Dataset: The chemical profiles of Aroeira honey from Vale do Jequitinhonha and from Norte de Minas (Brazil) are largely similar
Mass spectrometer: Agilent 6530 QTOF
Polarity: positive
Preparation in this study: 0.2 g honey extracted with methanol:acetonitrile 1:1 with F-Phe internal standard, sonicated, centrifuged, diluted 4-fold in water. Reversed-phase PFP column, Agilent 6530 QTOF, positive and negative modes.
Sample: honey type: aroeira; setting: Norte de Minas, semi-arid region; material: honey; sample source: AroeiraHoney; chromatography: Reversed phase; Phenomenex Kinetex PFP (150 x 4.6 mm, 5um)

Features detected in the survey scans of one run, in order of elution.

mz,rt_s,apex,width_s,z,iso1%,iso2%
149.058,687,2.0e3,4,-,-,-
350.066,687,1.2e3,3,-,-,-
207.031,687,1.1e3,5,-,-,-
119.083,687,1.1e3,4,-,-,-
225.145,687,2.2e3,9,-,-,-
109.061,687,1.8e3,5,-,-,-
211.125,687,1.2e3,5,-,-,-
313.175,687,1.0e3,14,-,-,-
267.111,688,2.0e3,4,-,-,-
273.163,688,1.9e3,5,-,-,-
207.135,688,1.9e3,9,-,-,-
255.118,688,1.8e3,4,-,-,-
137.093,688,1.5e3,16,-,-,-
204.002,688,1.3e3,5,-,-,-
384.191,688,1.3e3,12,-,-,-
127.069,688,1.1e3,5,-,-,-
247.127,688,2.9e3,7,-,-,-
375.133,688,2.3e3,4,-,-,-
376.129,688,1.8e3,4,-,-,-
205.081,689,1.5e3,3,-,-,-
230.010,689,2.4e3,4,-,-,-
144.042,689,2.3e3,5,-,-,-
118.917,689,1.9e3,4,-,-,-
374.150,689,1.3e3,5,-,-,-
120.075,689,1.3e3,6,-,-,-
155.105,689,1.2e3,6,-,-,-
141.954,689,1.2e3,6,-,-,-
216.122,689,9.9e2,5,-,-,-
407.192,690,1.4e3,3,-,-,-
118.914,690,1.9e3,5,-,-,-
279.157,690,1.3e3,5,-,-,-
109.070,690,1.3e3,8,-,-,-
217.103,690,1.2e3,17,-,-,-
305.152,690,1.1e3,3,-,-,-
270.085,691,2.5e3,5,-,-,-
216.977,691,1.2e3,11,-,-,-
134.889,691,1.0e3,5,-,-,-
253.136,691,1.0e3,3,-,-,-
283.141,691,3.9e3,5,1,20,-
333.152,691,3.6e3,5,-,-,-
308.087,691,2.3e3,22,-,-,-
172.036,691,2.1e3,6,-,-,-
105.031,691,1.2e3,8,-,-,-
348.085,691,1.2e3,4,-,-,-
317.121,691,1.2e3,5,-,-,-
354.204,691,1.2e3,4,-,-,-
181.119,691,1.1e3,4,-,-,-
111.085,691,1.1e3,5,-,-,-
136.073,692,1.8e3,3,-,-,-
299.160,692,1.1e3,5,-,-,-
167.031,692,1.0e3,4,-,-,-
267.116,692,3.8e3,11,-,-,-
163.073,692,2.5e3,7,-,-,-
171.145,692,2.4e3,5,-,-,-
355.170,692,2.2e3,6,-,-,-
149.089,692,1.5e3,3,-,-,-
297.126,692,1.2e3,5,-,-,-
137.057,692,1.2e3,3,-,-,-
410.177,692,1.2e3,4,-,-,-
311.141,692,1.1e3,4,-,-,-
143.059,692,1.1e3,10,-,-,-
331.104,693,4.0e3,5,1,28,-
384.201,693,3.8e3,4,2,47,-
263.152,693,3.6e3,9,1,28,-
118.084,693,3.0e3,30,-,-,-
297.237,693,1.9e3,39,-,-,-
377.148,693,1.9e3,5,-,-,-
321.123,693,1.4e3,4,-,-,-
271.111,693,1.3e3,3,-,-,-
114.089,693,1.3e3,6,-,-,-
367.123,693,1.3e3,13,-,-,-
270.121,693,1.2e3,4,-,-,-
410.170,693,1.2e3,7,-,-,-
172.071,693,1.1e3,5,-,-,-
235.090,693,2.8e3,8,-,-,-
282.110,693,2.8e3,5,-,-,-
436.183,693,1.6e3,3,-,-,-
253.107,693,1.4e3,6,-,-,-
147.042,693,1.3e3,3,-,-,-
411.169,693,1.2e3,9,-,-,-
126.965,693,1.1e3,20,-,-,-
297.129,693,1.1e3,5,-,-,-
745.419,693,1.1e3,3,-,-,-
339.223,693,1.0e3,3,-,-,-
296.127,694,2.7e3,5,-,-,-
329.169,694,2.5e3,33,-,-,-
213.077,694,2.3e3,5,-,-,-
365.101,694,1.7e3,9,-,-,-
441.168,694,1.5e3,3,-,-,-
337.121,694,1.2e3,6,-,-,-
300.159,694,1.2e3,4,-,-,-
477.162,694,1.2e3,6,-,-,-
249.039,694,4.1e3,7,-,-,-
171.097,694,2.8e3,4,-,-,-
459.126,694,2.7e3,4,-,-,-
240.135,694,2.6e3,6,-,-,-
252.105,694,2.5e3,8,-,-,-
157.119,694,2.3e3,5,-,-,-
153.018,694,2.2e3,6,-,-,-
135.077,694,2.1e3,8,-,-,-
389.109,694,2.1e3,5,-,-,-
153.090,694,2.0e3,7,-,-,-
453.113,694,2.0e3,5,-,-,-
423.163,694,1.7e3,2,-,-,-
195.065,694,1.5e3,2,-,-,-
259.119,694,1.4e3,9,-,-,-
443.160,694,1.3e3,3,-,-,-
279.084,694,1.3e3,4,-,-,-
363.109,694,1.3e3,13,-,-,-
339.132,694,1.2e3,10,-,-,-
641.215,694,1.0e3,3,-,-,-
603.268,695,3.7e3,4,-,-,-
255.055,695,3.5e3,7,-,-,-
609.260,695,3.0e3,2,1,44,45
185.114,695,2.8e3,7,-,-,-
407.120,695,2.4e3,6,-,-,-
393.186,695,2.0e3,5,-,-,-
245.093,695,1.9e3,4,-,-,-
395.200,695,1.5e3,8,-,-,-
647.230,695,1.5e3,3,-,-,-
465.137,695,1.4e3,4,-,-,-
481.109,695,1.3e3,3,-,-,-
391.142,695,1.1e3,3,-,-,-
181.050,695,1.1e3,5,-,-,-
311.006,695,1.0e3,6,-,-,-
153.087,695,2.3e3,6,-,-,-
325.034,695,1.9e3,7,-,-,-
422.167,695,1.7e3,4,-,-,-
505.208,695,1.7e3,5,1,43,-
513.143,695,1.5e3,4,-,-,-
441.293,695,1.5e3,12,-,-,-
409.171,695,1.3e3,6,-,-,-
277.099,695,1.3e3,9,-,-,-
489.230,695,1.1e3,5,-,-,-
143.105,695,1.1e3,6,-,-,-
316.154,695,1.0e3,5,-,-,-
641.334,696,2.0e3,5,-,-,-
478.168,696,1.8e3,6,1,45,-
427.098,696,1.7e3,4,-,-,-
231.052,696,1.5e3,8,-,-,-
116.972,696,1.3e3,22,-,-,-
381.180,696,1.1e3,4,-,-,-
330.172,696,1.1e3,13,-,-,-
224.140,696,4.4e3,18,-,-,-
241.119,696,4.1e3,4,1,26,-
361.112,696,1.7e3,4,-,-,-
281.098,696,1.5e3,10,-,-,-
253.140,696,1.5e3,8,-,-,-
285.107,696,1.3e3,4,-,-,-
133.047,696,1.0e3,30,-,-,-
229.139,697,2.2e3,5,-,-,-
109.063,697,1.6e3,8,-,-,-
194.071,697,1.5e3,5,-,-,-
270.115,697,1.4e3,5,-,-,-
181.054,697,1.3e3,4,-,-,-
111.084,697,1.3e3,3,-,-,-
257.122,697,3.6e3,4,-,-,-
349.093,697,2.4e3,6,-,-,-
239.086,697,1.5e3,6,-,-,-
265.020,697,1.2e3,16,-,-,-
351.137,697,1.1e3,7,-,-,-
285.161,697,9.9e2,3,-,-,-
373.181,698,3.0e3,10,-,-,-
528.220,698,1.8e3,4,-,-,-
297.111,698,1.7e3,5,-,-,-
215.123,698,1.1e3,15,-,-,-
149.053,698,2.7e3,6,-,-,-
297.107,698,2.2e3,4,-,-,-
100.931,698,1.2e3,10,-,-,-
407.193,698,1.2e3,5,-,-,-
322.104,698,1.1e3,3,-,-,-
269.097,699,1.7e3,5,-,-,-
212.072,699,1.2e3,4,-,-,-
303.143,699,1.2e3,15,-,-,-
153.131,699,1.0e3,4,-,-,-
383.191,699,9.9e2,6,-,-,-
195.091,699,2.5e3,4,-,-,-
237.101,699,1.6e3,5,-,-,-
412.171,699,1.6e3,5,-,-,-
346.180,699,1.4e3,4,-,-,-
110.102,699,1.3e3,3,-,-,-
385.146,699,1.1e3,9,-,-,-
137.962,699,1.0e3,18,-,-,-
223.127,700,3.6e3,9,-,-,-
337.116,700,3.0e3,5,1,33,-
191.102,700,2.4e3,6,-,-,-
393.295,700,2.3e3,33,-,-,-
217.081,700,1.7e3,4,-,-,-
265.100,700,1.4e3,13,-,-,-
477.821,700,1.1e3,9,-,-,-
261.101,700,3.7e3,5,1,31,-
537.250,700,3.0e3,5,1,29,-
294.127,700,1.6e3,7,-,-,-
136.110,700,1.5e3,22,-,-,-
331.102,700,1.5e3,3,-,-,-
181.051,700,1.4e3,6,-,-,-
207.029,700,1.1e3,13,-,-,-
269.130,700,1.1e3,5,-,-,-
227.122,701,4.5e3,6,-,-,-
118.916,701,2.1e3,14,-,-,-
158.057,701,1.4e3,11,-,-,-
110.065,701,1.1e3,4,-,-,-
318.124,701,1.8e3,5,-,-,-
111.042,701,1.6e3,4,-,-,-
280.153,701,1.6e3,4,-,-,-
243.031,701,1.4e3,6,-,-,-
313.161,701,1.4e3,6,-,-,-
240.136,701,1.1e3,5,-,-,-
477.160,701,1.1e3,6,-,-,-
243.118,702,2.2e3,8,-,-,-
307.108,702,1.6e3,8,-,-,-
213.076,702,1.1e3,7,-,-,-
281.042,702,1.0e3,8,-,-,-
446.167,702,1.0e3,5,-,-,-
943.993,702,1.0e3,10,-,-,-
406.215,702,3.1e3,3,2,52,-
353.099,702,1.9e3,5,-,-,-
241.118,702,1.8e3,5,-,-,-
450.210,702,1.6e3,9,-,-,-
286.142,702,1.5e3,5,-,-,-
170.994,702,1.2e3,20,-,-,-
427.101,702,1.1e3,5,-,-,-
923.014,703,2.9e3,11,-,-,-
334.140,703,2.7e3,3,-,-,-
395.206,703,1.6e3,3,-,-,-
432.187,703,1.2e3,4,-,-,-
325.269,703,9.9e2,12,-,-,-
132.099,703,9.9e2,14,-,-,-
445.795,703,2.7e3,35,-,-,-
410.149,703,2.1e3,4,-,-,-
446.796,703,1.4e3,19,-,-,-
317.118,703,1.2e3,11,-,-,-
143.060,703,1.1e3,8,-,-,-
112.991,703,1.1e3,8,-,-,-
127.074,703,1.1e3,6,-,-,-
217.099,704,1.8e3,2,-,-,-
247.127,704,1.8e3,4,-,-,-
133.925,704,1.7e3,29,-,-,-
162.109,704,1.1e3,16,-,-,-
285.129,704,1.1e3,5,-,-,-
317.154,704,1.1e3,6,-,-,-
130.062,704,3.6e3,5,-,-,-
239.124,704,1.1e3,9,-,-,-
261.131,704,1.1e3,4,-,-,-
336.104,704,9.9e2,6,-,-,-
441.800,705,1.3e3,38,-,-,-
142.119,705,1.2e3,3,-,-,-
331.171,705,1.6e3,7,-,-,-
201.120,705,1.6e3,38,-,-,-
355.166,705,1.3e3,7,-,-,-
415.167,705,1.1e3,5,-,-,-
344.146,706,1.9e3,5,-,-,-
323.135,706,1.7e3,5,-,-,-
349.110,706,1.5e3,5,-,-,-
133.098,706,1.5e3,8,-,-,-
251.122,706,1.5e3,5,-,-,-
225.146,706,1.4e3,14,-,-,-
142.121,706,1.3e3,5,-,-,-
243.938,706,1.0e3,9,-,-,-
255.118,706,1.0e3,7,-,-,-
311.139,706,9.9e2,2,-,-,-
379.105,707,4.0e3,4,1,35,-
363.120,707,3.4e3,4,-,-,-
249.039,707,3.1e3,4,-,-,-
218.047,707,2.3e3,4,-,-,-
331.107,707,2.2e3,7,-,-,-
470.157,707,2.1e3,2,-,-,-
249.104,707,1.7e3,4,-,-,-
427.099,707,1.7e3,6,-,-,-
359.102,707,1.5e3,4,-,-,-
206.972,707,1.4e3,4,-,-,-
269.132,707,1.2e3,5,-,-,-
379.157,707,1.1e3,6,-,-,-
107.047,708,4.3e3,4,-,-,-
175.021,708,4.1e3,4,-,-,-
232.026,708,3.8e3,4,-,-,-
368.094,708,3.8e3,3,-,-,-
194.971,708,3.2e3,4,-,-,-
359.018,708,3.0e3,3,-,-,-
469.151,708,2.9e3,5,-,-,-
365.029,708,2.9e3,3,-,-,-
288.976,708,2.8e3,5,-,-,-
194.990,708,2.6e3,3,-,-,-
365.108,708,2.2e3,7,-,-,-
389.204,708,2.1e3,3,-,-,-
207.047,708,1.9e3,4,-,-,-
105.041,708,1.9e3,6,-,-,-
289.148,708,1.8e3,6,-,-,-
123.113,708,1.7e3,7,-,-,-
453.173,708,1.5e3,4,-,-,-
275.118,708,1.4e3,6,-,-,-
347.039,708,1.4e3,4,-,-,-
685.362,708,1.3e3,4,-,-,-
236.056,708,9.9e2,4,-,-,-
217.049,708,3.9e3,4,-,-,-
291.194,708,3.8e3,9,1,23,-
221.027,708,3.2e3,4,-,-,-
237.107,708,3.0e3,5,-,-,-
211.080,708,2.6e3,6,-,-,-
248.958,708,2.3e3,4,-,-,-
371.063,708,2.3e3,5,-,-,-
479.120,708,2.2e3,4,1,38,-
235.055,708,2.0e3,4,-,-,-
386.104,708,1.5e3,4,-,-,-
281.044,708,1.4e3,11,-,-,-
193.068,708,1.3e3,5,-,-,-
147.981,708,1.2e3,3,-,-,-
362.097,708,1.2e3,4,-,-,-
417.193,708,1.2e3,10,-,-,-
261.040,708,1.1e3,4,-,-,-
269.061,708,1.0e3,5,-,-,-
262.235,709,3.7e3,4,-,-,-
253.102,709,1.8e3,8,-,-,-
306.100,709,1.8e3,4,-,-,-
151.109,709,1.7e3,5,-,-,-
123.043,709,1.3e3,4,-,-,-
361.214,709,1.3e3,14,-,-,-
116.927,709,1.1e3,12,-,-,-
349.174,709,1.0e3,3,-,-,-
148.110,709,3.9e3,61,-,-,-
289.098,709,3.4e3,4,-,-,-
369.150,709,3.1e3,5,-,-,-
111.042,709,2.5e3,6,-,-,-
163.110,709,2.2e3,6,-,-,-
305.067,709,1.3e3,5,-,-,-
235.090,709,1.2e3,4,-,-,-
223.062,709,1.1e3,8,-,-,-
239.086,709,1.1e3,7,-,-,-
191.103,710,3.9e3,3,-,-,-
246.204,710,3.2e3,5,-,-,-
153.125,710,2.6e3,3,-,-,-
118.914,710,1.6e3,9,-,-,-
425.168,710,1.4e3,4,-,-,-
210.146,710,1.4e3,5,-,-,-
308.124,710,1.2e3,3,-,-,-
371.156,710,1.1e3,3,-,-,-
209.114,710,3.9e3,4,-,-,-
181.119,710,3.4e3,5,-,-,-
270.111,710,2.2e3,6,-,-,-
290.208,710,1.7e3,9,-,-,-
195.028,710,1.0e3,4,-,-,-
316.116,711,3.4e3,5,-,-,-
315.104,711,2.1e3,4,-,-,-
121.097,711,1.5e3,20,-,-,-
195.097,711,1.1e3,7,-,-,-
441.296,711,1.1e3,20,-,-,-
210.119,711,1.0e3,5,-,-,-
297.026,711,1.0e3,4,-,-,-
348.121,711,2.2e3,31,-,-,-
243.154,711,2.2e3,6,-,-,-
317.116,711,1.5e3,6,-,-,-
151.073,711,1.5e3,7,-,-,-
149.093,711,1.5e3,15,-,-,-
251.020,711,1.4e3,4,-,-,-
162.110,711,1.2e3,17,-,-,-
292.195,711,1.1e3,5,-,-,-
263.123,711,1.0e3,7,-,-,-
169.082,711,1.0e3,3,-,-,-
114.952,711,9.8e2,4,-,-,-
428.227,712,2.7e3,5,1,33,-
264.100,712,2.0e3,5,-,-,-
353.146,712,1.5e3,6,-,-,-
454.196,712,1.3e3,4,-,-,-
217.104,712,1.3e3,14,-,-,-
126.964,712,1.1e3,13,-,-,-
412.175,712,4.4e3,3,1,32,-
393.142,712,1.1e3,6,-,-,-
581.277,713,2.3e3,4,-,-,-
161.057,713,1.6e3,33,-,-,-
186.146,713,1.4e3,20,-,-,-
576.323,713,1.1e3,3,-,-,-
270.148,713,1.9e3,7,-,-,-
477.822,713,1.2e3,21,-,-,-
253.137,714,3.7e3,9,-,-,-
213.146,714,3.1e3,7,1,25,-
368.065,714,1.2e3,8,-,-,-
254.143,714,1.2e3,6,-,-,-
235.088,714,1.1e3,6,-,-,-
421.071,714,1.0e3,6,-,-,-
253.140,714,3.8e3,9,-,-,-
365.111,714,3.2e3,8,-,-,-
228.100,714,1.5e3,5,-,-,-
405.106,714,1.5e3,5,-,-,-
201.013,714,1.1e3,7,-,-,-
337.116,715,2.2e3,6,1,36,-
279.060,715,1.7e3,7,-,-,-
223.092,715,1.6e3,4,-,-,-
261.128,715,1.4e3,9,-,-,-
245.076,715,1.2e3,8,-,-,-
127.072,715,1.1e3,8,-,-,-
319.105,715,1.1e3,3,-,-,-
211.087,715,1.8e3,8,-,-,-
376.200,715,1.6e3,3,-,-,-
427.097,715,1.5e3,10,-,-,-
291.191,716,2.0e3,3,-,-,-
134.890,716,1.2e3,14,-,-,-
151.076,716,1.1e3,4,-,-,-
200.106,716,1.0e3,2,-,-,-
269.101,716,1.0e3,7,-,-,-
207.100,716,1.0e3,10,-,-,-
